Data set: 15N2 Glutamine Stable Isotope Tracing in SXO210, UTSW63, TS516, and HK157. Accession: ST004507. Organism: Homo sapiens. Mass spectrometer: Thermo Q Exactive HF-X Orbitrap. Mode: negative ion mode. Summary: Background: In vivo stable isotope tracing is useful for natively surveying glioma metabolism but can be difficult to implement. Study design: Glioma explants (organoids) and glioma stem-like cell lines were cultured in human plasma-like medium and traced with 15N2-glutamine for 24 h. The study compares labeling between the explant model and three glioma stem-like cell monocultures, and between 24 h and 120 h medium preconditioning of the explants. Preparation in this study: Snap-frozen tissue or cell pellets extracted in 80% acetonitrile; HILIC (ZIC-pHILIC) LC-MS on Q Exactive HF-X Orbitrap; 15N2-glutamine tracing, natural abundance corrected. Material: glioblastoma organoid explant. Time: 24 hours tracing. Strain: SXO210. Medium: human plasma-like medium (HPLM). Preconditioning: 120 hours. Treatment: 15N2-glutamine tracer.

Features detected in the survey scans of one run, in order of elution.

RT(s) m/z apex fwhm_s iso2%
655 210.932 1.0e5 22 -
655 107.036 8.4e4 11 -
657 165.031 1.0e5 11 -
658 119.059 1.4e5 13 -
658 262.955 1.0e5 36 -
658 119.032 6.2e4 21 -
658 155.038 5.0e4 27 -
658 162.020 4.7e4 37 -
659 101.024 5.0e5 22 -
659 338.985 9.7e4 8 -
659 204.971 6.6e4 23 -
659 236.919 6.2e4 7 -
659 328.985 5.3e4 6 -
660 110.036 6.6e4 33 -
661 106.041 9.2e5 21 -
664 155.005 6.8e4 6 -
665 121.039 7.5e4 7 -
666 83.025 6.2e5 20 -
666 109.041 3.0e5 40 -
666 137.036 7.5e4 21 -
666 130.041 7.1e4 18 -
666 148.052 6.7e4 13 -
666 145.052 6.1e4 11 -
667 118.041 6.5e4 33 -
667 124.052 5.2e4 20 -
668 225.214 1.2e5 21 -
670 154.966 5.1e5 11 -
671 164.980 8.0e5 21 -
671 166.054 3.3e5 34 -
672 292.892 9.9e4 20 -
673 132.057 1.1e5 14 -
673 131.035 9.9e4 39 -
673 134.036 9.4e4 23 -
673 189.041 5.1e4 12 -
674 165.016 8.2e5 7 -
674 416.962 7.9e4 48 -
674 155.038 4.9e4 23 -
675 194.906 5.8e5 30 -
675 165.014 4.1e5 11 -
675 173.958 1.9e5 40 -
675 165.028 1.8e5 13 -
675 165.006 1.4e5 19 -
675 225.215 1.2e5 29 -
675 386.034 1.1e5 7 -
675 165.031 1.1e5 13 -
675 114.936 8.4e4 14 -
675 131.083 8.2e4 28 -
675 238.994 7.2e4 15 -
675 105.046 4.7e4 36 -
675 133.052 4.7e4 25 -
677 338.989 1.3e5 16 -
679 165.036 1.7e5 13 -
679 107.025 6.4e4 29 -
679 165.001 5.1e4 13 -
680 91.030 1.4e5 20 -
681 240.871 7.9e5 13 -
681 162.894 6.5e5 9 -
681 238.870 6.0e5 11 -
681 96.960 5.5e5 5 -
681 234.872 4.6e5 11 -
681 160.893 3.8e5 8 -
681 156.895 3.6e5 9 -
681 159.894 3.5e5 11 -
681 242.873 3.4e5 11 -
681 236.871 3.2e5 11 -
681 239.872 2.9e5 12 -
681 146.046 2.3e5 5 -
681 164.896 2.2e5 9 -
681 161.894 1.9e5 9 -
681 158.893 1.9e5 11 -
681 165.002 1.6e5 12 -
681 310.902 1.6e5 6 -
681 318.848 1.5e5 13 -
681 165.007 1.5e5 12 -
681 174.947 1.3e5 5 -
681 292.946 1.1e5 5 -
681 315.849 1.1e5 15 -
681 233.924 1.0e5 11 -
681 92.012 9.2e4 8 -
681 175.025 8.0e4 12 -
681 140.012 6.1e4 18 -
681 422.088 5.1e4 8 -
682 164.980 7.8e5 6 -
682 166.025 2.2e5 6 -
682 316.848 1.3e5 9 -
682 314.848 6.3e4 13 -
682 155.005 6.2e4 12 -
684 237.871 4.9e5 13 -
684 312.850 1.0e5 12 -
685 164.982 1.6e5 6 -
685 317.849 6.4e4 12 -
685 320.850 5.1e4 12 -
686 165.058 7.5e5 15 -
686 99.009 6.0e4 13 -
687 155.005 8.8e4 11 -
689 165.032 1.3e5 7 -
689 76.970 8.6e4 7 -
689 121.040 7.1e4 8 -
689 126.020 5.0e4 14 -
691 106.041 9.5e5 5 -
